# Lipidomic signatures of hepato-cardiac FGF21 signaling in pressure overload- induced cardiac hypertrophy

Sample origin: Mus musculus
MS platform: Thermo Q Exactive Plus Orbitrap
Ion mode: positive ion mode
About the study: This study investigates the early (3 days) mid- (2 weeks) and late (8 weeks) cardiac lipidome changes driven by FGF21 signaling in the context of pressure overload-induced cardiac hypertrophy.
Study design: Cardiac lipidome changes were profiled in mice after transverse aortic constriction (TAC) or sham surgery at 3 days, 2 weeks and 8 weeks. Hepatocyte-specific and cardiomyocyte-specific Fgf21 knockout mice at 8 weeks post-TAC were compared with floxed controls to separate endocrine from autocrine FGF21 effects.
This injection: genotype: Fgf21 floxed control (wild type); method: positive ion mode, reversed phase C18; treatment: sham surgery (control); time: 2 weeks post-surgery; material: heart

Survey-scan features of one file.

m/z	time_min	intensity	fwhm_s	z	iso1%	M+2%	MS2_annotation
892.8328	16.36	1.5e7	8	1	63	26
960.8941	16.36	1.2e7	8	1	69	23
603.5345	16.36	1.0e7	8	1	40	-	C39H71O4+
934.8788	16.36	7.2e6	8	1	57	21
551.5031	16.36	6.9e6	8	-	-	-
918.8259	16.36	3.9e6	6	1	70	-
892.8125	16.36	2.7e6	12	-	-	-
902.8104	16.39	7.5e8	8	1	55	14
928.8302	16.39	2.1e8	8	1	68	24
972.8936	16.39	3.6e7	8	1	62	21
929.8128	16.39	3.1e7	8	1	31	6
944.8630	16.39	2.7e7	8	1	71	17
986.9096	16.39	1.5e7	8	1	66	23
998.9098	16.39	1.3e7	8	1	70	-
970.8791	16.39	9.3e6	10	1	63	65
1012.9252	16.39	5.0e6	10	1	83	25
601.5189	16.39	4.8e6	8	1	39	-	C39H70O5 [M+H-H2O]+
944.8401	16.39	4.2e6	8	1	56	-
575.5029	16.39	2.7e6	8	1	35	-	C37H67O4+
1000.8889	16.39	2.5e6	8	1	55	-
986.8829	16.39	2.4e6	8	1	66	-
907.7718	16.39	2.4e6	14	1	74	-
954.8460	16.43	4.7e7	8	1	68	25
1004.8628	16.43	1.5e7	8	1	75	-	TG 62:8, C65H110O6 [M+NH4]+
1024.9244	16.43	3.3e6	10	1	69	-
884.8064	16.43	2.8e6	10	1	62	-
910.8213	16.43	2.8e6	8	-	-	-
1004.8375	16.43	2.4e6	6	1	74	-
952.8321	16.46	2.0e7	8	1	69	51	TG 58:6, C61H106O6 [M+NH4]+
1030.8786	16.46	4.0e6	8	1	71	-	C67H116NO6+
1022.9102	16.46	3.4e6	11	-	-	-
994.8774	16.46	2.6e6	8	1	62	-
890.8162	16.50	3.1e7	9	1	60	-	TG 53:2, C56H104O6 [M+NH4]+
864.8015	16.50	2.1e7	9	1	57	17	TG 51:1, C54H102O6 [M+NH4]+
980.8617	16.50	1.6e7	13	1	58	-	C63H114NO6+
838.7864	16.50	4.8e6	9	1	57	-	TG 49:0, C52H100O6 [M+NH4]+
916.8313	16.53	3.0e7	6	1	62	-
1006.8781	16.53	1.3e7	9	1	71	28
942.8480	16.53	1.1e7	9	1	66	-	TG 57:4, C60H108O6 [M+NH4]+
968.8636	16.53	3.8e6	9	1	68	-	TG 59:5, C62H110O6 [M+NH4]+
834.7915	16.53	3.1e6	13	-	-	-
936.8377	16.57	5.3e6	6	1	68	-	C61H110NO5+
910.8223	16.57	2.9e6	6	-	-	-
992.8633	16.57	2.4e6	8	1	67	-	C64H110O6 [M+NH4]+
904.8284	16.64	2.4e8	8	1	52	18	TG 54:2, C57H106O6 [M+NH4]+
878.8154	16.64	2.0e8	8	1	58	18	TG 52:1, C55H104O6 [M+NH4]+
930.8445	16.64	1.2e8	8	1	71	25
956.8611	16.64	8.8e7	8	1	70	25
852.8016	16.64	4.3e7	8	1	58	-
956.8401	16.64	2.3e7	10	-	-	-
931.8302	16.64	1.8e7	8	1	36	5
974.9089	16.64	1.5e7	8	1	67	26
946.8786	16.64	1.3e7	8	1	62	13	C60H116NO6+
948.8929	16.64	1.2e7	8	1	63	20
920.8634	16.64	1.1e7	8	1	63	-
972.8942	16.64	8.7e6	8	1	70	22
1000.9250	16.64	8.5e6	8	1	73	-
988.9251	16.64	7.9e6	8	1	73	23	C63H122NO6+
962.9088	16.64	6.0e6	8	1	67	24	C61H120NO6+
1026.9408	16.64	5.6e6	8	1	80	-
958.8448	16.64	5.3e6	10	-	-	-
1014.9409	16.64	5.2e6	8	1	72	25
998.9102	16.64	5.0e6	10	1	68	23
605.5500	16.64	4.7e6	6	-	-	-	C39H74O5 [M+H-H2O]+
894.8482	16.64	3.2e6	8	1	58	-
1040.9567	16.64	3.1e6	10	1	81	-
577.5185	16.64	2.7e6	8	1	44	-	C37H69O4+
982.8779	16.67	1.7e7	8	1	70	26
1032.8942	16.67	4.4e6	8	1	71	-
982.8539	16.67	2.9e6	10	1	60	-
938.8520	16.67	2.8e6	8	1	67	-
918.8483	16.74	1.1e7	9	1	65	-	TG 55:2, C58H108O6 [M+NH4]+
944.8638	16.74	9.1e6	9	1	69	-	TG 57:3, C60H110O6 [M+NH4]+
892.8331	16.74	5.2e6	9	1	60	-	TG 53:1, C56H106O6 [M+NH4]+
1008.8928	16.74	5.0e6	13	1	56	-	TG 62:6, C65H114O6 [M+NH4]+
970.8794	16.78	4.4e6	9	1	71	-
888.8383	16.78	2.8e6	9	1	63	-	C57H110NO5+
1034.9086	16.78	2.6e6	13	1	72	-	C67H116O6 [M+NH4]+
862.8226	16.78	2.6e6	13	-	-	-
964.8687	16.82	2.4e6	6	-	-	-
1000.9259	16.85	5.8e6	11	1	66	8
1028.9564	16.85	5.0e6	11	1	66	-
906.8471	16.89	4.2e7	6	1	62	-
932.8629	16.89	3.8e7	9	1	66	23
958.8776	16.89	3.7e7	9	1	68	27
984.8940	16.89	2.1e7	9	1	69	25
880.8330	16.89	1.3e7	9	1	61	-	C55H110NO6+
948.8950	16.89	5.1e6	9	1	65	-
974.9100	16.89	4.7e6	9	1	67	-
1002.9398	16.89	4.3e6	9	1	63	-
976.9238	16.89	4.2e6	9	1	62	20
1042.9726	16.89	3.6e6	9	1	71	28
1016.9567	16.89	3.2e6	9	1	67	27
990.9411	16.89	3.1e6	9	1	66	23
1010.9096	16.89	2.7e6	11	1	70	-
1026.9419	16.89	2.4e6	9	1	72	19
946.8801	16.98	3.8e6	8	1	66	-
972.8956	17.00	3.3e6	8	1	66	-
920.8648	17.00	2.4e6	8	1	66	-	TG 55:1, C58H110O6 [M+NH4]+
960.8951	17.09	1.3e7	8	1	69	25	TG 58:2, C61H114O6 [M+NH4]+
986.9105	17.09	9.4e6	8	1	74	33	C63H120NO6+
1012.9263	17.09	4.9e6	7	1	74	-
1002.9423	17.09	3.3e6	8	1	74	-
1030.9713	17.09	2.8e6	8	1	65	22
1028.9579	17.09	2.7e6	8	1	70	-
934.8800	17.12	6.8e6	6	1	66	22
908.8643	17.12	2.5e6	6	1	58	-	TG 54:0, C57H110O6 [M+NH4]+
1014.9430	17.28	2.9e6	8	1	72	-	TG 62:3, C65H120O6 [M+NH4]+
988.9272	17.31	3.9e6	5	1	69	26	TG 60:2, C63H118O6 [M+NH4]+
1195.1249	17.46	5.6e6	4	1	95	43
1263.1868	17.69	2.0e7	4	1	99	49
1331.2503	17.91	5.3e6	4	1	104	54
332.3310	18.97	5.8e7	5	1	25	3
360.3621	18.97	2.4e7	7	1	27	3	C25H46N+
304.2995	18.97	4.1e6	4	1	22	-
388.3934	18.98	2.9e6	7	1	30	4
203.2231	19.03	1.3e7	5	1	11	-	Spermine, C10H26N4 [M+H]+
